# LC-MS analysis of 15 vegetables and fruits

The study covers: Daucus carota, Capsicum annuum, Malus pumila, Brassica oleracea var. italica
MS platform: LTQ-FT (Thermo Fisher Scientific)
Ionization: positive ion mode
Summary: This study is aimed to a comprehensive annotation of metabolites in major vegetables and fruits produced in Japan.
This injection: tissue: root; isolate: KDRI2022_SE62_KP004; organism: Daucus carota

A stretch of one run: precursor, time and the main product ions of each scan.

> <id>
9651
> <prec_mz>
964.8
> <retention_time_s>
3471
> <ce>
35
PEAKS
287.4,79;
412.0,29;
760.4,33;
815.2,100;
910.8,25;
944.2,48

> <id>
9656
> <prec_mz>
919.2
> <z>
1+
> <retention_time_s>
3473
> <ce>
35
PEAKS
287.0,100;
288.2,24

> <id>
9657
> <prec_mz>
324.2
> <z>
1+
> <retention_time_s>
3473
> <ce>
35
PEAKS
212.1,4;
268.1,100

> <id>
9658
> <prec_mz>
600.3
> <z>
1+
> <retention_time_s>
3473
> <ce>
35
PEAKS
293.2,8;
325.0,3;
368.0,2;
435.3,7;
453.2,100;
453.9,2;
471.1,46;
525.3,17;
582.1,16

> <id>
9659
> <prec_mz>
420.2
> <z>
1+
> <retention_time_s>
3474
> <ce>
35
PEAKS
137.0,13;
230.9,10;
248.2,6;
248.9,100;
284.2,10;
339.2,15;
357.1,17;
366.8,5;
371.3,6;
402.1,12

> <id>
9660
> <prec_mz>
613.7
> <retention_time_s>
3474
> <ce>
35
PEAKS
397.2,56;
466.7,54;
472.8,76;
547.4,76;
569.2,58;
578.4,68;
595.3,64;
596.0,100;
596.7,71;
611.6,41

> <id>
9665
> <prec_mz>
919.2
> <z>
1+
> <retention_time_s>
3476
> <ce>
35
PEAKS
287.0,100;
288.1,30

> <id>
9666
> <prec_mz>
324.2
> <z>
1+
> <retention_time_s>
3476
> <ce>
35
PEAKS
212.0,3;
268.1,100

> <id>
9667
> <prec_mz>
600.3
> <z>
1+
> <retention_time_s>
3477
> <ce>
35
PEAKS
293.2,6;
325.0,3;
435.3,4;
453.2,100;
471.2,46;
525.2,20;
582.2,18

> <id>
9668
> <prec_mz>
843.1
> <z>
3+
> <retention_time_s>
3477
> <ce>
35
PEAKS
452.5,50;
538.3,77;
576.7,38;
663.8,52;
669.4,39;
737.1,47;
752.5,100;
799.6,68;
831.6,81;
1522.8,100

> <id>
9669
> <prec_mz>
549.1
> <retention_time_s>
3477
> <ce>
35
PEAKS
350.0,10;
361.2,10;
380.4,9;
503.3,32;
505.4,25;
513.3,10;
516.9,14;
530.8,100;
531.6,25;
540.1,15

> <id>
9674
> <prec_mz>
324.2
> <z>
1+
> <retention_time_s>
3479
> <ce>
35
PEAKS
212.1,4;
268.1,100

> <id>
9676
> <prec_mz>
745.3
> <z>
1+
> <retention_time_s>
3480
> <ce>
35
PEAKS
287.1,11;
289.3,4;
291.1,19;
307.3,7;
323.1,20;
337.1,3;
429.1,28;
460.5,3;
461.1,100;
598.8,5

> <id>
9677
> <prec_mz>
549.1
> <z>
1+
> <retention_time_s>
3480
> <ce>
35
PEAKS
226.1,16;
309.5,24;
383.3,15;
387.1,20;
401.5,16;
470.4,17;
522.6,22;
530.4,100;
531.2,69;
539.9,18

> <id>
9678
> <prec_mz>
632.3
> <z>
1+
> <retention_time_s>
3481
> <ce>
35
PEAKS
213.1,24;
220.8,18;
249.1,100;
267.1,52;
461.0,19;
478.7,20;
479.3,20;
496.8,96;
532.0,31;
616.4,20

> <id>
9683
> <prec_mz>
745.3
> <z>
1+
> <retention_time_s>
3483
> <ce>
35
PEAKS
287.2,6;
288.1,8;
289.2,4;
291.2,15;
307.2,7;
323.1,27;
429.2,36;
444.8,5;
461.0,100;
599.0,8

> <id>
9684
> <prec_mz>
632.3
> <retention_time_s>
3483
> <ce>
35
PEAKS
213.2,32;
249.0,100;
266.6,19;
267.2,64;
340.0,17;
478.8,44;
496.9,57;
531.8,39;
582.6,18;
596.6,46

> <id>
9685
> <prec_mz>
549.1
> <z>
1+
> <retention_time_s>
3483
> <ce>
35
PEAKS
204.9,11;
443.1,12;
476.3,13;
489.0,11;
502.5,13;
503.1,10;
505.5,22;
513.2,28;
530.4,28;
531.2,100

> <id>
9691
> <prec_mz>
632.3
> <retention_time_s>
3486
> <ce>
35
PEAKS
221.3,19;
249.1,100;
266.8,70;
461.1,26;
478.9,54;
479.8,23;
497.1,76;
514.9,25;
532.1,23;
613.7,28

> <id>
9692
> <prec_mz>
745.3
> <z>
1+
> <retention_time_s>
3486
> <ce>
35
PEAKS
287.2,7;
288.1,7;
289.0,5;
291.1,15;
298.9,5;
323.2,15;
429.1,33;
461.1,100;
713.4,4;
715.4,4

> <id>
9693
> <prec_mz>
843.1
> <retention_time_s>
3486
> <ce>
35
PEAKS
478.9,25;
536.5,33;
656.2,29;
727.8,22;
775.1,92;
782.0,14;
806.4,20;
823.3,76;
824.9,100;
827.8,10

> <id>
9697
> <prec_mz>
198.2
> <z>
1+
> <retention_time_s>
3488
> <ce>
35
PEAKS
68.9,45;
80.9,47;
82.8,100;
92.9,41;
94.8,44;
96.9,88;
106.9,41;
114.0,26;
120.9,49;
180.1,37

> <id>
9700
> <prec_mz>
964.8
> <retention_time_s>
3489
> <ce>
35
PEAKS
288.0,38;
384.3,23;
470.1,36;
607.8,73;
673.7,33;
768.7,100;
770.2,36;
878.4,31;
884.5,29;
950.1,67

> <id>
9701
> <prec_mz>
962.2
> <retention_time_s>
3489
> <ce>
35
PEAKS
595.3,8;
768.0,35;
824.6,29;
861.1,19;
863.5,37;
881.8,58;
907.7,52;
932.4,100

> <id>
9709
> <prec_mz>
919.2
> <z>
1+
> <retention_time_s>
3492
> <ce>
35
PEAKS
287.0,100

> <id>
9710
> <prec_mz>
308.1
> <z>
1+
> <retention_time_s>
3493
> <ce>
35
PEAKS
176.9,100;
290.1,2

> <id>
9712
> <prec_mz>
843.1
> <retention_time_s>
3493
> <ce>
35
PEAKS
464.1,39;
501.5,51;
524.0,41;
565.2,81;
575.3,49;
621.0,66;
706.8,100;
806.5,43;
824.3,43;
825.5,46

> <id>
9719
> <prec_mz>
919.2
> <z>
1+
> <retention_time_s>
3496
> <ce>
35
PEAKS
287.0,100

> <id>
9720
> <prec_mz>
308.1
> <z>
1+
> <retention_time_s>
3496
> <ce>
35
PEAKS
177.0,100

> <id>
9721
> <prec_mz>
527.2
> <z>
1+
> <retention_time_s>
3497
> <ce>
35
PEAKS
214.8,18;
279.1,21;
365.0,25;
367.1,17;
378.9,21;
386.1,18;
388.3,24;
461.8,25;
481.0,21;
509.3,100

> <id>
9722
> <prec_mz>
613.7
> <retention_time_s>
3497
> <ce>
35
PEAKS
289.1,33;
323.4,56;
337.5,25;
419.3,29;
467.5,24;
567.0,29;
569.3,29;
595.2,100;
597.3,29;
598.3,35

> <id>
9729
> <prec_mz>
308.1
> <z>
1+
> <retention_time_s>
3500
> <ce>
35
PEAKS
176.9,100

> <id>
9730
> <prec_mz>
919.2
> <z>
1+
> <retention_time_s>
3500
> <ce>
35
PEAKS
287.1,100

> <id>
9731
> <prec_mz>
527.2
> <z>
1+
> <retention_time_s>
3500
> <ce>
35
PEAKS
272.1,20;
277.3,11;
279.0,42;
365.2,40;
391.5,13;
412.8,28;
467.3,11;
477.6,11;
483.4,30;
509.1,100

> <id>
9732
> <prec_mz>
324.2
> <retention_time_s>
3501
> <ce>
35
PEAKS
212.0,3;
268.1,100

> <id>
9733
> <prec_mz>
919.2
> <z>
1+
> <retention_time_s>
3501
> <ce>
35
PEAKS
287.0,100;
288.0,27

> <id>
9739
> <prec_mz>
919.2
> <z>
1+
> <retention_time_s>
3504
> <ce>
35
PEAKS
287.0,100;
288.1,27

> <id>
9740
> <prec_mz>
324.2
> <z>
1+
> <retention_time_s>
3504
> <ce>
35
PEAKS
212.0,3;
268.1,100

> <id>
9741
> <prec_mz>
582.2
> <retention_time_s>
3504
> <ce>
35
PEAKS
267.1,16;
287.1,45;
288.2,66;
307.2,15;
435.3,53;
453.2,72;
489.4,11;
507.3,18;
564.1,100;
573.1,11

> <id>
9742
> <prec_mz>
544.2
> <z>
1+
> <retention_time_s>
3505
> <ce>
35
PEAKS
279.1,15;
314.3,3;
340.3,3;
397.3,4;
414.2,3;
415.1,4;
428.3,3;
497.5,3;
522.9,6;
526.6,100

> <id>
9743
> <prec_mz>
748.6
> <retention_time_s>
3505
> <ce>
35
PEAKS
367.0,39;
425.3,51;
461.3,100;
464.1,52;
586.5,47;
619.2,37;
712.3,41;
730.1,59;
731.2,62;
734.2,46

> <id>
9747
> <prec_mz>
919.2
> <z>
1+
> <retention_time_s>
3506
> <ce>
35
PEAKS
287.0,100;
288.0,24

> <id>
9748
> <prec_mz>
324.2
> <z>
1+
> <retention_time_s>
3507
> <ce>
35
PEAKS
212.0,3;
268.1,100

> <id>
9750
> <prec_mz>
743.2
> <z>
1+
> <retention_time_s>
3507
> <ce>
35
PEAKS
231.2,7;
287.1,18;
290.5,6;
291.2,15;
299.1,6;
323.1,33;
429.2,44;
461.0,100;
655.0,11;
708.9,5

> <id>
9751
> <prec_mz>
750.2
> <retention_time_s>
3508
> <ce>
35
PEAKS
456.1,68;
587.9,40;
644.1,73;
678.6,44;
683.7,61;
709.0,81;
713.5,100;
728.2,73;
731.8,81;
732.6,45

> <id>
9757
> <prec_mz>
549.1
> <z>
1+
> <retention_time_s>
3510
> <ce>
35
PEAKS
389.1,10;
443.0,8;
463.2,6;
487.0,13;
501.9,10;
504.4,10;
505.1,46;
508.0,9;
513.0,31;
531.0,100

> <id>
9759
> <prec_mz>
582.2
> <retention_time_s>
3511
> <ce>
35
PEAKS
287.1,71;
288.1,85;
291.1,12;
307.2,21;
417.5,16;
435.2,80;
453.3,68;
507.3,22;
545.9,14;
564.0,100

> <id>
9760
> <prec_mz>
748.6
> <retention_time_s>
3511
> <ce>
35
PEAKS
317.1,37;
396.8,27;
543.5,23;
560.8,39;
636.2,34;
658.0,60;
669.8,41;
682.9,100;
703.3,60;
731.0,39

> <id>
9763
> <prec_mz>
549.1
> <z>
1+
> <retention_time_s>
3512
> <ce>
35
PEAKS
310.2,4;
401.3,4;
487.2,6;
501.9,8;
503.4,5;
505.1,14;
513.1,31;
528.0,5;
530.9,100;
531.5,7

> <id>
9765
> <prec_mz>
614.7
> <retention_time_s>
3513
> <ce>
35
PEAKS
384.2,15;
442.1,15;
453.1,19;
549.8,44;
564.3,20;
568.4,28;
571.2,17;
582.0,100;
596.1,28;
605.6,21

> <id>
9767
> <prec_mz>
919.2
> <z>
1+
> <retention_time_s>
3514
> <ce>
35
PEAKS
270.2,3;
287.0,100;
288.0,72;
288.9,14;
289.5,4;
581.3,3;
758.1,7;
828.8,7;
902.4,2;
906.1,3

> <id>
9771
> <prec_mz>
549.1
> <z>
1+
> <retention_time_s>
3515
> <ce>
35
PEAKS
309.9,5;
457.9,4;
469.2,4;
502.3,5;
504.3,4;
505.0,12;
513.3,37;
530.7,100;
531.4,12;
539.6,4

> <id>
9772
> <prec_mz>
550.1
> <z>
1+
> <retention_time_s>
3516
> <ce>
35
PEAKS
211.1,7;
254.9,6;
256.1,4;
355.1,6;
463.7,7;
470.2,5;
505.2,12;
514.1,20;
531.8,100;
532.6,14

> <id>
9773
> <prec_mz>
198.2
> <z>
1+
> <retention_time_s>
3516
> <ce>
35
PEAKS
68.8,49;
80.9,62;
82.9,100;
92.9,37;
94.9,40;
96.9,94;
99.9,37;
106.8,62;
121.0,56;
180.0,39

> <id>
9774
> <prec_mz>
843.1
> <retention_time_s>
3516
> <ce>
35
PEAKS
439.8,15;
558.3,14;
663.1,11;
677.2,21;
696.3,10;
747.1,100;
785.8,23;
796.8,26;
810.4,31;
824.5,11

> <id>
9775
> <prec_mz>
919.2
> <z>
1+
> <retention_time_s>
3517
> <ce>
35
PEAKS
287.0,100;
288.1,68;
289.1,13;
581.0,3;
582.3,3;
807.3,3;
885.6,4

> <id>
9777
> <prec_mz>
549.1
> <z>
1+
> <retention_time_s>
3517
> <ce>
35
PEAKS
370.4,12;
390.1,8;
402.2,11;
461.6,9;
505.2,30;
513.0,8;
514.1,35;
517.3,13;
531.3,63;
532.2,100

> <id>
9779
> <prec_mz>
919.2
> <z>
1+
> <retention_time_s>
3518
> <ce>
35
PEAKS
287.0,100;
288.1,62;
289.1,12;
461.5,2;
582.4,2;
626.5,4;
755.4,2;
790.1,8;
812.7,3;
828.9,2

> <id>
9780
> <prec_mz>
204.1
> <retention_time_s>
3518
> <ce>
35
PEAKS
95.8,21;
113.9,66;
126.0,69;
126.9,7;
138.0,23;
143.9,82;
145.0,12;
155.9,27;
168.0,100;
186.0,57

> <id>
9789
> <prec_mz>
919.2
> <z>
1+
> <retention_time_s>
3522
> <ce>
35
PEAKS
287.0,100

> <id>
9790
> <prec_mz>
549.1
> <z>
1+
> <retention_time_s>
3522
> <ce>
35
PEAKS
230.3,4;
441.2,3;
505.1,3;
509.0,4;
514.2,21;
528.9,6;
531.8,100;
532.5,3;
541.2,4;
549.4,4

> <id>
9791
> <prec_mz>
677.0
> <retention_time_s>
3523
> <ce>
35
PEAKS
351.5,87;
404.3,64;
444.1,55;
485.1,83;
573.5,62;
586.5,52;
587.3,85;
588.0,58;
631.6,76;
659.6,100

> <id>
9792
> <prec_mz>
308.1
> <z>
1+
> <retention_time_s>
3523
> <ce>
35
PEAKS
176.9,100;
290.1,3

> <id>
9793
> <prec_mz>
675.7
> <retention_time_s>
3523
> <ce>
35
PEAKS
321.1,57;
373.2,76;
383.1,75;
392.4,54;
561.5,74;
622.4,48;
629.9,100;
647.7,50;
657.6,63;
658.3,56

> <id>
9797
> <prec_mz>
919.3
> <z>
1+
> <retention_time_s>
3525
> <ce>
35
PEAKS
287.0,100

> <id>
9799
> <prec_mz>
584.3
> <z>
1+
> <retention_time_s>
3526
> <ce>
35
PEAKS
309.1,11;
352.2,6;
419.1,4;
437.1,38;
455.2,100;
509.2,9;
524.1,4;
548.2,13;
566.2,23;
567.3,4

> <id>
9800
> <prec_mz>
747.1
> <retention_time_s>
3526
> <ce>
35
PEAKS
289.9,44;
461.2,74;
470.6,45;
571.3,37;
599.9,64;
612.1,99;
669.4,72;
697.4,63;
710.8,100;
728.7,58

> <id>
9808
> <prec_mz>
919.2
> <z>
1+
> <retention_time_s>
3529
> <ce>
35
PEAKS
287.0,100

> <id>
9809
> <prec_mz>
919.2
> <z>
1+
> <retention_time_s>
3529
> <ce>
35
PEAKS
287.0,100;
288.0,24

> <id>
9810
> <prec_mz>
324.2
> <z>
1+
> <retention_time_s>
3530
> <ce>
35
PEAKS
212.1,4;
268.1,100;
306.1,2

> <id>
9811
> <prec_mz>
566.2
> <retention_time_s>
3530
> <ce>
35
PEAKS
241.2,57;
275.2,19;
301.8,9;
316.2,12;
388.3,16;
401.2,32;
419.3,100;
437.0,47;
491.1,15;
548.1,81

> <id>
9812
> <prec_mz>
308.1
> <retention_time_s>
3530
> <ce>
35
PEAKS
176.9,100;
179.0,3;
267.1,2;
290.2,5

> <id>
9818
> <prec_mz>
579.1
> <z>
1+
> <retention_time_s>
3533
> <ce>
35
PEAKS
315.0,2;
497.1,2;
519.4,4;
533.4,3;
543.1,48;
555.7,2;
559.1,3;
560.1,15;
560.9,100

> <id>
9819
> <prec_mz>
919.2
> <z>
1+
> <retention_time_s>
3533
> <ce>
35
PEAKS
287.0,100;
288.1,25

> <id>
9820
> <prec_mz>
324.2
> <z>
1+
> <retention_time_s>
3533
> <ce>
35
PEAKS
212.0,3;
268.1,100

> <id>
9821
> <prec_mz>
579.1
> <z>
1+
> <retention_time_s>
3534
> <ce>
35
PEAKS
312.8,6;
354.8,7;
433.3,10;
434.3,38;
451.4,8;
505.2,9;
544.2,70;
561.8,100;
562.6,8;
563.3,7

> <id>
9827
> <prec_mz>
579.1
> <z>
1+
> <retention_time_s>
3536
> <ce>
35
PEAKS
503.0,2;
533.8,2;
542.6,4;
543.2,40;
559.8,7;
560.8,100;
578.8,6

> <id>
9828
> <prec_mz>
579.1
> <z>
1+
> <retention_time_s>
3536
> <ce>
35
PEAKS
287.3,4;
329.9,4;
355.2,6;
433.2,7;
434.4,18;
505.2,8;
544.2,41;
560.4,4;
561.9,100;
563.1,6

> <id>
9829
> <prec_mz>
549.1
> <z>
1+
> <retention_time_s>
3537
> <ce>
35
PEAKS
241.2,7;
401.3,8;
486.6,9;
488.1,9;
505.1,17;
513.0,31;
513.8,10;
530.1,7;
530.9,100;
540.2,15

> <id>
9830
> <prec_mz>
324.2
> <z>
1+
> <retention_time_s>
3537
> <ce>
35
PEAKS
212.1,4;
268.1,100

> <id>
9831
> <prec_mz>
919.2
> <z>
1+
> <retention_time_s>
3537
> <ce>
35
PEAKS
287.0,100;
288.1,24

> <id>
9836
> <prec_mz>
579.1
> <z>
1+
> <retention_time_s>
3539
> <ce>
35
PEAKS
503.1,3;
543.2,44;
559.7,3;
560.8,100

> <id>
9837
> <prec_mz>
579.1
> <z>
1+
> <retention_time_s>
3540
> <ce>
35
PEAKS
257.3,11;
433.2,33;
434.2,22;
436.2,8;
505.4,35;
540.6,8;
544.0,52;
561.6,100;
562.3,98;
563.2,10

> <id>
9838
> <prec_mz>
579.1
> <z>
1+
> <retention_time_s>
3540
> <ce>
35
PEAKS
287.1,100;
433.4,5;
434.4,9;
435.2,2;
451.3,3;
505.2,7;
506.2,3;
545.3,10;
562.5,31;
563.3,16

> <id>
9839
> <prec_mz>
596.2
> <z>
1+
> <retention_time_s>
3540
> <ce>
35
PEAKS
264.1,20;
269.0,21;
359.1,25;
449.2,35;
532.0,33;
537.5,20;
543.2,24;
551.8,14;
561.1,70;
578.4,100

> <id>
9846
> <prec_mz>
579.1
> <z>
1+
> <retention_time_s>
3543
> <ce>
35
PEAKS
287.0,100;
387.1,2;
433.4,14;
434.3,4;
436.3,2;
451.2,3;
505.2,2;
545.1,13;
562.2,13;
563.2,32

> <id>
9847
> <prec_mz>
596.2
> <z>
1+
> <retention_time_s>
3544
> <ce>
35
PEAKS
209.0,48;
250.1,46;
346.2,31;
374.2,32;
401.6,55;
513.2,32;
522.0,73;
560.2,32;
561.4,100;
578.8,66

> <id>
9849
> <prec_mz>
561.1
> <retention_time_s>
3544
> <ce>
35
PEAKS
487.2,3;
517.2,18;
543.1,100

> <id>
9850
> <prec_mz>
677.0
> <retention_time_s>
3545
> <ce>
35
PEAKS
426.4,30;
503.9,29;
553.3,34;
585.5,35;
608.0,49;
617.7,54;
631.2,100;
637.0,65;
643.9,35;
658.6,67

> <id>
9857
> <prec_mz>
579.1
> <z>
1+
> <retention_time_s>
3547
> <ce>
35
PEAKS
287.1,100;
408.3,4;
433.3,6;
434.2,2;
435.0,3;
436.4,3;
437.0,3;
545.2,15;
562.1,7;
563.0,62

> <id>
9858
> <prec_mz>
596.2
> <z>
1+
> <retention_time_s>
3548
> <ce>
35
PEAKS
288.0,23;
375.4,19;
406.1,38;
476.1,16;
521.3,17;
550.1,15;
561.1,100;
577.8,63;
578.6,18;
595.9,16

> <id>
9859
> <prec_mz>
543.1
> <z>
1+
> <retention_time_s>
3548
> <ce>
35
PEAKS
339.1,6;
340.1,4;
367.1,5;
368.2,5;
383.2,10;
469.2,9;
482.2,16;
497.2,11;
499.2,6;
525.1,100

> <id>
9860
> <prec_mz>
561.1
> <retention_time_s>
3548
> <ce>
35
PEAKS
487.1,2;
517.1,15;
543.1,100

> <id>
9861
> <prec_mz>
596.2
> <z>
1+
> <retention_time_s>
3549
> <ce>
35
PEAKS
412.4,65;
453.5,95;
459.4,86;
526.5,86;
532.7,62;
537.6,62;
553.4,97;
560.9,77;
562.1,100;
580.3,78

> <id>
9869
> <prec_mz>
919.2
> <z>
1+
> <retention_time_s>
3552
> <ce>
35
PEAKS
287.0,100

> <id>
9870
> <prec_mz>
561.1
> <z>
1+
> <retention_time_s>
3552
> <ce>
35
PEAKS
487.2,3;
517.2,15;
543.1,100

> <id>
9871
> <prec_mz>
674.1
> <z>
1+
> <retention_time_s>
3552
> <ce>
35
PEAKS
253.3,2;
628.3,3;
633.1,100;
649.6,3;
651.6,2;
652.6,3;
653.3,2;
655.8,2

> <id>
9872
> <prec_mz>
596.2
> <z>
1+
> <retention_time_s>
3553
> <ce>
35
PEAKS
228.4,59;
313.2,68;
410.1,55;
501.2,74;
532.7,50;
537.5,93;
543.9,48;
562.2,100;
574.2,70;
579.4,83

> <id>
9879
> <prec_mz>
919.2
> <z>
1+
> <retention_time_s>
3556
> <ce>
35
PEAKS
287.0,100

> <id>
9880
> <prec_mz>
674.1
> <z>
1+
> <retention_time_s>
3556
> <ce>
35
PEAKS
371.2,3;
425.5,4;
628.0,3;
630.1,2;
633.1,100;
656.5,3
